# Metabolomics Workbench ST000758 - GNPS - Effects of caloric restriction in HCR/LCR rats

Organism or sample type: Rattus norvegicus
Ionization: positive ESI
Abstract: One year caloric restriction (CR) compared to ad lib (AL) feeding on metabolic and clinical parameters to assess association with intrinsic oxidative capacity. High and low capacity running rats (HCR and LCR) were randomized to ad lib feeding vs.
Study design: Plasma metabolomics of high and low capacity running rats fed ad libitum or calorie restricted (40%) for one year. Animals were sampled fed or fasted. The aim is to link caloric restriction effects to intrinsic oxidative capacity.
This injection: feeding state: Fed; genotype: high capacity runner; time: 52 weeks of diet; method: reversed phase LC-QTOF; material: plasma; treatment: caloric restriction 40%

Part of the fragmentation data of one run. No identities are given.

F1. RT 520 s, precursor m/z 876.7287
{293.2107, 14};{313.2685, 1};{549.4849, 36};{577.4449, 21};{577.5099, 1};{579.5226, 1};{603.4598, 35};{605.4734, 32};{631.4911, 28};{841.6896, 6};{859.5281, 1};{859.5593, 1};{859.6997, 12};{876.7226, 100}

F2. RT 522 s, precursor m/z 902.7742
{293.2107, 20};{575.5016, 65};{603.4579, 21};{605.4750, 70};{629.4758, 100};{631.4901, 21};{867.7054, 14};{885.7103, 34}

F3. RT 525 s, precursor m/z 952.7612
{575.5016, 30};{577.5192, 3};{599.4973, 2};{601.5179, 4};{625.5165, 3};{631.4890, 4};{637.4809, 3};{655.4897, 2};{661.4823, 4};{679.4909, 3};{899.7203, 3};{917.7156, 11};{935.7202, 7};{952.7567, 100}

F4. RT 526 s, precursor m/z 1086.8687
{293.2100, 13};{311.2200, 20};{369.3497, 100};{391.2824, 4};{679.5592, 40};{696.5865, 56};{1086.8612, 46}

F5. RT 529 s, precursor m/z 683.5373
{147.1148, 2};{161.1298, 3};{201.1695, 2};{259.2327, 2};{282.2801, 2};{283.2799, 3};{300.2897, 3};{301.2931, 2};{315.1911, 6};{369.3524, 28};{370.3545, 4};{647.6489, 6};{665.6584, 27};{683.5358, 100}

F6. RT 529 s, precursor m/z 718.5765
{147.1193, 2};{175.1465, 3};{184.0726, 2};{215.1796, 2};{257.2244, 3};{333.2041, 12};{369.3503, 100};{683.5350, 20};{683.5949, 3};{701.5457, 18};{718.5735, 27}

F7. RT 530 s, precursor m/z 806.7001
{88.1122, 1};{102.1287, 17};{184.0719, 4};{369.3510, 2};{375.1872, 2};{505.3754, 1};{505.3904, 3};{507.3985, 3};{533.4080, 3};{605.5425, 2};{605.5601, 1};{789.6536, 2};{804.0550, 1};{806.6964, 100}

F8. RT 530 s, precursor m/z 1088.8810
{293.2103, 5};{295.2240, 4};{311.2220, 7};{312.2236, 5};{369.3508, 100};{370.3530, 30};{371.3562, 10};{645.5549, 4};{663.5693, 9};{680.5652, 7};{681.5676, 9};{696.5815, 5};{697.5923, 14};{698.6046, 62}

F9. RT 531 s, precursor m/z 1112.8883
{301.2172, 4};{319.2251, 4};{337.2361, 3};{369.3506, 100};{370.3546, 6};{371.3568, 2};{687.5659, 8};{704.5736, 4};{705.5787, 7};{721.5916, 3};{722.6025, 67};{808.5647, 3};{808.5887, 3};{1112.8782, 43}

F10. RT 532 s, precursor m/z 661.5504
{151.1589, 2};{173.1356, 1};{264.2728, 2};{293.1694, 2};{367.3407, 2};{369.3530, 13};{370.3548, 7};{371.3458, 1};{379.3408, 3};{381.3069, 2};{381.3245, 1};{383.3283, 2};{643.5345, 4};{661.5485, 100}

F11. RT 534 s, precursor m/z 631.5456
{147.1149, 4};{161.1313, 5};{175.1471, 2};{203.1744, 3};{215.1822, 3};{243.2097, 3};{247.2455, 2};{257.2280, 3};{259.2390, 3};{263.2033, 6};{287.2775, 3};{367.3418, 3};{369.3513, 100};{631.5462, 57}

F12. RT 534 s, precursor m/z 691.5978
{59.0624, 5};{121.1024, 2};{125.1299, 1};{161.1322, 3};{323.2305, 1};{369.3596, 2};{384.3442, 4};{397.3790, 8};{518.4584, 3};{564.4663, 7};{674.5767, 6};{674.6306, 6};{691.5886, 100}

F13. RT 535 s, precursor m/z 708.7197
{59.0633, 100};{88.1124, 6};{264.2653, 8};{368.3345, 18};{369.3500, 22};{381.3528, 20};{409.3300, 16};{547.4703, 10};{575.4905, 6};{575.5135, 6};{614.6229, 9};{632.6381, 30};{650.6510, 9};{673.5424, 13}

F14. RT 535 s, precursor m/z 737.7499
{59.0626, 4};{88.1131, 35};{264.2678, 5};{282.2769, 1};{369.3539, 3};{370.3564, 2};{383.3660, 8};{384.3690, 12};{614.6271, 2};{632.6313, 20};{650.6439, 9};{702.5770, 4};{720.5955, 3};{737.7471, 100}

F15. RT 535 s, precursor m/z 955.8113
{577.5162, 51};{578.5178, 100};{601.5197, 8};{602.5195, 17};{603.5341, 10};{604.5367, 19};{637.4844, 11};{638.4827, 12};{656.4964, 8};{663.4969, 10};{664.5015, 22};{902.7259, 32};{920.7413, 66};{938.7455, 17}

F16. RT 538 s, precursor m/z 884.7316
{277.2168, 8};{523.4710, 3};{549.4869, 10};{573.4863, 23};{575.5021, 6};{585.4490, 3};{587.4686, 19};{589.4812, 9};{611.4698, 10};{613.4821, 22};{615.4991, 2};{849.6970, 18};{867.7020, 81};{884.7244, 100}

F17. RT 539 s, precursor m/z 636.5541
{161.0955, 23};{203.1061, 21};{217.1555, 7};{219.1002, 11};{259.1679, 4};{261.1465, 4};{275.1622, 11};{276.1715, 9};{473.3962, 43};{517.4587, 4};{529.4598, 100};{545.4551, 32};{546.4594, 13};{636.5538, 9}

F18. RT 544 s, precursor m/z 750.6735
{88.1130, 30};{161.1333, 2};{301.2154, 3};{319.2280, 3};{369.3504, 15};{397.3824, 66};{697.5906, 2};{701.5435, 7};{709.3759, 90};{715.6000, 6};{733.6110, 4};{750.6668, 100}

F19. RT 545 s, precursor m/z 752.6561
{74.0975, 4};{88.1126, 20};{89.1174, 2};{369.3497, 9};{397.3838, 5};{398.3844, 6};{399.3871, 4};{623.4976, 4};{647.6476, 5};{665.6700, 3};{679.5679, 3};{710.3804, 2};{711.3740, 66};{752.6554, 100}

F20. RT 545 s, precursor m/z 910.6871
{277.2146, 7};{549.4843, 33};{575.5000, 22};{589.4752, 6};{591.4941, 4};{595.4655, 5};{599.4994, 20};{601.5154, 11};{611.4650, 17};{613.4803, 49};{615.4949, 9};{619.4705, 7};{875.7062, 71};{893.7176, 100}

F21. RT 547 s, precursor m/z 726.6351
{88.1128, 3};{175.1463, 5};{215.1780, 3};{295.2274, 4};{357.2034, 4};{369.3512, 37};{395.3636, 3};{397.3821, 100};{398.3886, 15};{399.3878, 12};{569.4969, 4};{691.6040, 11};{709.6119, 4};{726.6315, 75}

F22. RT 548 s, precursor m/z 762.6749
{59.0627, 5};{74.0977, 9};{88.1145, 6};{100.1124, 5};{102.1287, 5};{184.0730, 54};{369.3512, 16};{370.3555, 4};{397.3830, 3};{464.3718, 3};{702.5507, 7};{709.5559, 6};{744.6760, 4};{762.6729, 100}

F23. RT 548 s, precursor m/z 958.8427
{88.1132, 31};{369.3514, 17};{575.4931, 15};{577.5140, 40};{603.5353, 29};{605.5593, 18};{631.5634, 21};{639.4921, 14};{641.5051, 31};{667.5220, 32};{853.7246, 15};{905.7534, 37};{923.7612, 100};{941.7603, 41}

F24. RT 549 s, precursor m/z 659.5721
{259.2365, 15};{279.2275, 5};{280.2721, 21};{297.2490, 5};{359.3078, 18};{369.3526, 100};{370.3425, 24};{371.3518, 66};{379.3239, 24};{381.3544, 54};{383.3754, 67};{397.3727, 22};{624.5718, 39}

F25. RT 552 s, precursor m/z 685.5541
{147.1179, 2};{161.1321, 5};{287.2720, 3};{299.2013, 4};{317.2110, 38};{368.3388, 2};{369.3495, 100};{370.3522, 9};{371.3571, 7};{372.3617, 4};{412.3464, 2};{650.5909, 5};{685.5552, 58}

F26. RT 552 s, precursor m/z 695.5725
{135.1160, 1};{147.1162, 1};{161.1310, 2};{175.1479, 1};{189.1640, 1};{243.2136, 1};{257.2249, 1};{273.2545, 1};{309.2383, 4};{327.2487, 7};{369.3494, 28};{383.3642, 1};{580.5352, 12};{695.5822, 100}

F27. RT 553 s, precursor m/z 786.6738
{88.1147, 5};{102.1289, 20};{184.0726, 100};{369.3466, 11};{599.5084, 5};{601.5208, 4};{769.6392, 7};{786.6681, 77}

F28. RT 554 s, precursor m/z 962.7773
{309.2190, 3};{339.2903, 2};{599.5013, 2};{601.5168, 42};{617.5131, 2};{623.5023, 4};{625.5162, 5};{627.5369, 2};{645.4854, 5};{647.5013, 4};{909.7726, 2};{927.7431, 57};{945.7476, 7};{962.7790, 100}

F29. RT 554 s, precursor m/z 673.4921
{135.1169, 2};{147.1161, 4};{161.1328, 4};{162.1358, 2};{175.1476, 2};{244.2121, 2};{303.2328, 6};{304.2355, 8};{305.2365, 4};{367.3339, 2};{368.3382, 5};{369.3505, 48};{370.3547, 100};{371.3582, 66}

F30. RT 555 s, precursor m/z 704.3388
{243.2083, 4};{247.2419, 4};{257.2228, 5};{301.2141, 10};{313.2902, 3};{319.2252, 17};{336.2245, 3};{365.3181, 9};{369.3510, 100};{370.3556, 14};{383.3277, 17};{669.5498, 4};{686.5519, 3};{687.5663, 40}

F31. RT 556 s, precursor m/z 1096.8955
{303.2307, 7};{367.3355, 9};{369.3508, 100};{391.2833, 10};{671.5735, 54};{688.6018, 2};{706.6091, 41};{1096.8828, 26}

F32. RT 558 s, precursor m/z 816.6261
{184.0730, 9};{337.2402, 6};{355.2525, 3};{696.5836, 23};{756.6021, 100}

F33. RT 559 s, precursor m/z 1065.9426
{149.0228, 10};{167.0330, 3};{261.1479, 3};{279.1583, 6};{360.3515, 4};{391.2834, 100};{408.3109, 4};{640.6253, 74};{658.6362, 4};{675.6631, 26};{1065.9368, 23}

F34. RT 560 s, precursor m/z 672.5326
{135.1165, 3};{147.1163, 4};{161.1315, 4};{175.1480, 2};{243.2107, 3};{303.2321, 7};{304.2346, 6};{367.3380, 5};{368.3400, 6};{369.3508, 75};{370.3549, 100}

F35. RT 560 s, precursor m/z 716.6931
{59.0629, 23};{88.1123, 2};{161.1309, 1};{319.2256, 3};{369.3538, 4};{370.3580, 3};{381.3506, 8};{383.3682, 7};{397.3806, 2};{684.6340, 1};{699.5542, 8};{699.5762, 3};{699.5984, 5};{716.6886, 100}

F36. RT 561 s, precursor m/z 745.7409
{59.0629, 32};{88.1132, 97};{369.3505, 4};{370.3419, 3};{383.3648, 6};{384.3701, 11};{685.5752, 3};{687.5712, 10};{710.5926, 3};{745.7405, 100}

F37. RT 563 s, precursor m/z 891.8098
{261.2208, 4};{262.2239, 2};{573.4862, 5};{574.4876, 11};{577.5148, 9};{578.5197, 19};{592.4977, 2};{599.5008, 7};{600.5046, 16};{618.5120, 2};{838.7355, 9};{856.7443, 100};{874.7457, 5}

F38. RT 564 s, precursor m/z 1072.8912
{279.2304, 4};{295.2256, 9};{296.2290, 7};{367.3354, 46};{369.3512, 100};{370.3538, 12};{371.3571, 5};{391.2839, 14};{647.5731, 54};{663.5693, 6};{664.5739, 23};{665.5743, 18};{682.6108, 27};{1072.8810, 63}

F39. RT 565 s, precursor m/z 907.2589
{221.0827, 2};{222.0856, 1};{281.0513, 2};{341.0179, 3};{342.0167, 2};{355.0679, 7};{356.0719, 4};{429.0883, 7};{430.0881, 7};{504.1122, 1};{579.5335, 1};{871.7593, 3};{890.2304, 2};{907.2568, 100}

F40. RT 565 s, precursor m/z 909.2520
{282.0515, 1};{341.0197, 1};{343.0208, 2};{355.0691, 4};{356.0728, 4};{357.0728, 3};{429.0864, 4};{430.0917, 5};{431.0847, 4};{432.0880, 3};{504.1047, 1};{873.7300, 2};{890.8250, 2};{909.2535, 100}

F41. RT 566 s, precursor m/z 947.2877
{59.0644, 6};{102.1258, 3};{369.2415, 3};{603.5298, 3};{631.4810, 10};{647.5135, 5};{664.4952, 3};{665.5120, 4};{887.5175, 2};{911.7732, 2};{921.7482, 17};{929.7652, 3};{930.7672, 2};{947.2828, 100}

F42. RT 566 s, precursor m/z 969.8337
{184.0727, 12};{264.2693, 1};{685.5613, 3};{934.7858, 4};{951.8403, 1};{969.8301, 100}

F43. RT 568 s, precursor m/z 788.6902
{102.1285, 24};{125.1081, 1};{184.0735, 4};{185.0707, 1};{369.3516, 1};{489.3930, 1};{491.4139, 2};{493.4248, 1};{547.4681, 1};{573.4920, 1};{575.5021, 1};{601.5161, 3};{603.5328, 1};{788.6849, 100}

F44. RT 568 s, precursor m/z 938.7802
{309.2191, 6};{339.2875, 2};{575.4980, 3};{577.5163, 66};{617.5085, 3};{621.4865, 6};{627.5374, 3};{637.4760, 2};{639.4941, 6};{647.4995, 9};{665.5090, 10};{903.7373, 49};{921.7468, 41};{938.7723, 100}

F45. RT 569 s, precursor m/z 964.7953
{291.2074, 2};{309.2227, 4};{339.2874, 2};{601.5156, 2};{603.5305, 52};{625.5103, 2};{645.4834, 3};{647.5010, 6};{649.5143, 2};{665.5171, 4};{667.5300, 2};{929.7538, 50};{947.7637, 12};{964.7846, 100}

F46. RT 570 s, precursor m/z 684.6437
{243.2143, 2};{279.2289, 2};{367.3353, 8};{368.3404, 11};{369.3506, 100};{371.3638, 4};{649.5908, 26};{667.5936, 4}

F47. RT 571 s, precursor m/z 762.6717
{100.1125, 6};{184.0739, 10};{295.2250, 1};{334.1805, 1};{351.1845, 1};{369.3552, 4};{393.1989, 1};{397.3857, 2};{465.3904, 1};{489.3930, 2};{577.5197, 3};{663.5756, 1};{760.2548, 1};{762.6703, 100}

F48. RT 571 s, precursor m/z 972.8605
{88.1120, 16};{102.1290, 100};{301.2174, 13};{369.3531, 14};{577.5152, 80};{589.4721, 29};{615.4846, 32};{615.5129, 24};{639.4815, 22};{652.5985, 28};{673.4647, 24};{937.7123, 23};{937.7972, 20};{969.5931, 16}

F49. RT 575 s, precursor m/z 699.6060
{161.1308, 3};{243.2102, 2};{285.2366, 2};{303.2294, 2};{303.2444, 3};{317.2077, 7};{369.3489, 8};{370.3570, 4};{395.3667, 3};{397.3818, 61};{579.5310, 3};{601.5069, 3};{664.6254, 10};{699.6024, 100}

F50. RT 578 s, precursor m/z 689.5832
{147.1168, 2};{161.1325, 2};{205.1594, 3};{243.2125, 1};{303.2311, 2};{319.2256, 4};{320.2351, 1};{321.2411, 19};{367.3397, 2};{368.3482, 2};{369.3508, 51};{370.3553, 2};{371.3597, 2};{689.5751, 100}

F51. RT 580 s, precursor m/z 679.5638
{199.0762, 15};{241.0861, 31};{255.1388, 13};{279.1361, 3};{297.1467, 41};{353.2120, 37};{369.3488, 7};{384.3692, 6};{385.3768, 5};{511.3757, 21};{567.4430, 35};{623.5029, 100};{662.6655, 4};{679.5607, 34}

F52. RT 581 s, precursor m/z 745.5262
{59.0635, 4};{341.2095, 17};{369.3560, 3};{685.4494, 2};{685.5363, 2};{709.5514, 80};{745.5311, 100}

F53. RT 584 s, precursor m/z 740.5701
{102.1281, 2};{147.1152, 3};{161.1310, 2};{350.3423, 3};{369.3510, 100};{467.4102, 6};{481.4257, 7};{495.4379, 14};{509.4518, 4};{523.4776, 5};{694.5646, 16};{705.6138, 6};{740.5683, 57}

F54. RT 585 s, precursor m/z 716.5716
{147.1165, 3};{149.1309, 3};{161.1308, 3};{175.1474, 2};{189.1633, 3};{243.2171, 3};{247.2373, 3};{287.2712, 3};{369.3501, 100};{397.3809, 6};{398.3837, 9};{670.5641, 23};{675.5646, 5};{716.5739, 71}

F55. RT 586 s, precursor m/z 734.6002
{147.1159, 7};{184.0727, 21};{367.3230, 8};{369.3489, 100};{397.3813, 26};{398.3857, 13};{399.3831, 7};{627.2465, 8};{671.5676, 26};{685.5440, 7};{692.6165, 10};{717.5988, 16};{717.6230, 15};{717.6906, 9}

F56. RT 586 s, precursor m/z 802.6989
{88.1133, 6};{184.0716, 6};{264.2681, 4};{369.3505, 4};{413.2729, 2};{518.4915, 7};{520.5080, 15};{537.4773, 2};{546.5094, 2};{546.5303, 2};{577.5235, 3};{784.5817, 8};{785.6175, 3};{802.6888, 100}

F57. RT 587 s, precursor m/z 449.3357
{59.0626, 100};{59.0855, 5};{102.1286, 3};{149.0431, 6};{449.3341, 95}

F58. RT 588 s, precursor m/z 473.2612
{59.0624, 9};{59.0709, 3};{88.1071, 6};{413.2640, 61};{414.2692, 17};{456.4185, 4};{473.2648, 100}

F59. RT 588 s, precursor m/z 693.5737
{135.1191, 8};{161.1314, 13};{205.2003, 10};{278.2210, 18};{293.2138, 17};{295.2294, 9};{369.3521, 70};{399.3823, 9};{411.3597, 23};{456.3507, 30};{661.5522, 100};{676.5754, 23};{676.7018, 31};{691.3613, 8}

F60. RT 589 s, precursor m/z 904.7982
{559.4677, 24};{577.5104, 8};{589.5111, 13};{591.5241, 14};{593.5444, 10};{600.5720, 8};{605.5251, 8};{609.4833, 6};{617.5161, 31};{645.5179, 9};{872.7573, 8};{887.7468, 22};{887.7799, 17};{904.7936, 100}

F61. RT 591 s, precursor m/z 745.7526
{88.1127, 30};{184.0719, 2};{341.2081, 5};{369.3372, 1};{370.3539, 2};{377.2653, 2};{398.3911, 2};{687.5433, 2};{687.5693, 1};{692.5150, 1};{709.5481, 22};{711.5678, 6};{728.5280, 1};{745.7522, 100}

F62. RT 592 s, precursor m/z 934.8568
{59.0629, 8};{264.2651, 14};{369.3543, 14};{370.3453, 7};{599.5005, 11};{601.5195, 7};{614.6194, 14};{619.5743, 7};{632.6312, 100};{633.5091, 7};{874.6509, 9};{899.7900, 24};{916.8426, 61};{917.7159, 13}

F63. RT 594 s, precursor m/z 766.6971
{102.1281, 15};{369.3481, 2};{465.3977, 2};{467.4088, 11};{493.4210, 12};{495.4396, 8};{521.4515, 8};{523.4741, 3};{549.4886, 4};{551.5000, 5};{577.5171, 8};{605.5406, 2};{748.6448, 1};{766.6949, 100}

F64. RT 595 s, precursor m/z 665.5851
{161.1306, 6};{229.1985, 3};{277.2144, 4};{279.2327, 5};{287.2701, 5};{296.2167, 4};{297.2385, 8};{297.2513, 6};{367.3323, 6};{369.3490, 100};{370.3488, 11};{385.3499, 3};{648.6745, 19};{665.5845, 59}

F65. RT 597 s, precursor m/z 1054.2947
{184.0715, 4};{185.0754, 1};{221.0817, 3};{225.0394, 1};{281.0509, 4};{299.0581, 1};{341.0184, 2};{355.0695, 12};{415.0356, 2};{429.0867, 6};{503.1065, 6};{577.1157, 2};{1037.2650, 3};{1054.2921, 100}

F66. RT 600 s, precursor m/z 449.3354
{59.0635, 94};{368.3328, 4};{449.3405, 100}

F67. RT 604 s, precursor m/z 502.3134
{88.1137, 40};{161.1351, 2};{359.2129, 2};{369.3532, 18};{369.3763, 1};{414.9288, 4};{485.3408, 10};{502.3133, 100}

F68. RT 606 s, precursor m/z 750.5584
{88.1137, 13};{163.0714, 1};{343.1584, 1};{360.1844, 1};{477.4277, 1};{479.4343, 1};{715.7245, 2};{733.5731, 1};{733.7451, 3};{733.8005, 2};{750.5537, 100}

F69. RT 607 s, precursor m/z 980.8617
{102.1298, 17};{291.2261, 6};{291.2419, 3};{369.3524, 5};{655.4902, 17};{686.6208, 3};{903.7260, 5};{945.8310, 4};{963.7243, 100}

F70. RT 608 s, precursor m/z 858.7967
{263.2362, 3};{337.2718, 3};{339.2876, 2};{559.4679, 24};{561.4847, 100};{563.4989, 20};{573.4843, 9};{575.4998, 14};{585.4853, 16};{587.4995, 7};{599.5007, 60};{601.5134, 32};{823.7126, 4};{841.7219, 38}

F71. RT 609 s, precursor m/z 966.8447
{88.1127, 11};{391.1661, 1};{575.4963, 1};{966.8394, 100}

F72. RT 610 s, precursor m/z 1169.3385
{59.0644, 3};{369.3571, 4};{370.3571, 2};{429.3737, 3};{799.4910, 3};{1039.9290, 3};{1067.9128, 5};{1067.9641, 4};{1115.8855, 3};{1125.6917, 3};{1133.9159, 6};{1133.9580, 4};{1134.9844, 6};{1169.3334, 100}

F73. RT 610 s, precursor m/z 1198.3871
{88.1137, 13};{369.3433, 3};{429.3671, 8};{429.3818, 7};{430.3758, 4};{445.3617, 15};{589.4839, 4};{852.7133, 3};{1163.9078, 3};{1180.9619, 3};{1181.8801, 3};{1181.9271, 7};{1189.8177, 4};{1198.3827, 100}

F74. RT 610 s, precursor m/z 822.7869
{521.4484, 7};{522.4561, 14};{523.4647, 36};{524.4706, 74};{525.4755, 72};{547.4707, 21};{548.4725, 78};{549.4767, 95};{550.4882, 25};{551.4899, 27};{575.5024, 16};{576.5038, 65};{577.5054, 100};{805.7158, 8}

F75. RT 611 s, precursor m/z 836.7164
{367.3354, 25};{369.3499, 100};{369.3878, 3};{537.4810, 7};{548.4697, 3};{550.4890, 4};{556.4877, 4};{574.4984, 3};{576.5057, 3};{577.5045, 3};{647.5710, 27};{663.5582, 5};{825.6958, 11};{834.0560, 3}

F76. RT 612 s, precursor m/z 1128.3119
{184.0750, 2};{221.0813, 3};{281.0497, 3};{299.0671, 1};{341.0217, 2};{355.0717, 9};{369.3481, 1};{429.0856, 10};{503.1043, 4};{577.1266, 1};{1040.9146, 6};{1111.2795, 3};{1124.6495, 1};{1128.3114, 100}

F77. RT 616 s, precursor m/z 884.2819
{551.4996, 4};{563.5022, 15};{565.5186, 4};{575.5001, 4};{579.8199, 25};{580.8263, 24};{581.8318, 10};{611.5018, 7};{611.8776, 15};{612.8840, 12};{613.8880, 5};{866.8231, 4};{867.7376, 7};{884.2772, 100}

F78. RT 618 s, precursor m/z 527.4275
{116.0707, 2};{135.1166, 3};{147.1174, 5};{149.1342, 3};{159.0761, 15};{161.1344, 5};{189.1617, 2};{215.1768, 3};{229.1898, 2};{233.2284, 2};{259.2425, 3};{368.1723, 3};{369.3511, 100}

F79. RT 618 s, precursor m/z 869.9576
{88.1139, 20};{184.0709, 22};{243.2279, 9};{369.3499, 11};{526.4049, 13};{553.5032, 9};{579.5356, 18};{589.5069, 19};{722.7207, 10};{782.5629, 100};{782.5958, 18};{851.7541, 22};{852.7562, 17}

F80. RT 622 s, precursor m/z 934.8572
{102.1287, 6};{262.2523, 7};{264.2680, 7};{612.6044, 7};{614.6285, 2};{630.6164, 100};{632.6313, 20};{916.8474, 7};{934.8563, 71}

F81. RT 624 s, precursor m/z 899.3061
{269.2260, 5};{287.2363, 9};{313.2720, 7};{339.2886, 6};{551.5034, 5};{575.5020, 14};{577.5168, 100};{578.5202, 49};{599.5004, 24};{600.5027, 11};{625.5132, 32};{626.5186, 18};{881.7541, 15};{882.7548, 23}

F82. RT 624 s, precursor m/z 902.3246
{577.5194, 4};{578.5147, 6};{579.5348, 5};{597.8602, 25};{601.5157, 40};{602.5183, 100};{603.5239, 49};{604.5331, 48};{605.5430, 13};{613.8870, 14};{866.7556, 5};{884.7753, 13};{885.7731, 7};{902.3220, 45}

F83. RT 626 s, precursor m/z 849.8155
{263.2368, 2};{548.4734, 4};{549.4865, 17};{550.4894, 30};{551.5024, 35};{552.5051, 60};{575.5018, 60};{576.5046, 100};{577.5179, 11};{578.5200, 24};{603.5315, 4};{604.5356, 10};{832.7451, 5};{847.0445, 3}

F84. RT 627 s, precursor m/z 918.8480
{612.8851, 12};{613.8898, 100};{614.8952, 38};{615.8983, 3};{918.8480, 5}

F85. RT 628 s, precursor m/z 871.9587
{123.1181, 5};{147.1169, 5};{179.1807, 6};{184.0729, 13};{201.1632, 4};{255.2048, 10};{369.3470, 100};{574.4944, 10};{575.5250, 5};{577.5226, 20};{615.4725, 10};{784.6000, 52}

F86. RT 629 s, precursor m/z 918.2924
{611.9059, 7};{612.8837, 39};{613.8885, 100};{614.8964, 39};{615.5148, 8};{615.8954, 8};{915.4013, 6}

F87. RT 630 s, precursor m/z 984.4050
{88.1130, 14};{102.1280, 3};{967.7915, 1};{984.4003, 100}

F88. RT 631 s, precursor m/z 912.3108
{591.5280, 1};{606.8464, 1};{607.8516, 16};{608.8572, 22};{609.8663, 19};{610.8705, 14};{611.8760, 9};{612.8823, 6};{613.8898, 2};{614.8909, 1};{639.5402, 1};{894.8544, 1};{905.7603, 3};{912.3108, 100}

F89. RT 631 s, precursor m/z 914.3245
{608.8585, 3};{609.8647, 32};{610.8702, 35};{611.8777, 26};{612.8812, 16};{613.8891, 6};{614.8877, 1};{895.8652, 1};{914.3250, 100}

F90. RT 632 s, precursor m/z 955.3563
{59.0636, 4};{495.3914, 1};{632.6221, 1};{633.6190, 3};{634.8594, 3};{919.8692, 3};{920.8669, 4};{923.2475, 2};{923.3007, 21};{936.8853, 10};{937.7936, 2};{937.8380, 2};{937.8671, 4};{955.3520, 100}

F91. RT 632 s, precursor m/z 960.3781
{59.0624, 3};{88.1130, 2};{369.3495, 1};{612.8835, 1};{654.6004, 2};{654.6224, 2};{655.5984, 1};{655.6194, 5};{656.6224, 1};{669.5591, 1};{943.7812, 2};{956.7662, 1};{957.4112, 2};{960.3748, 100}
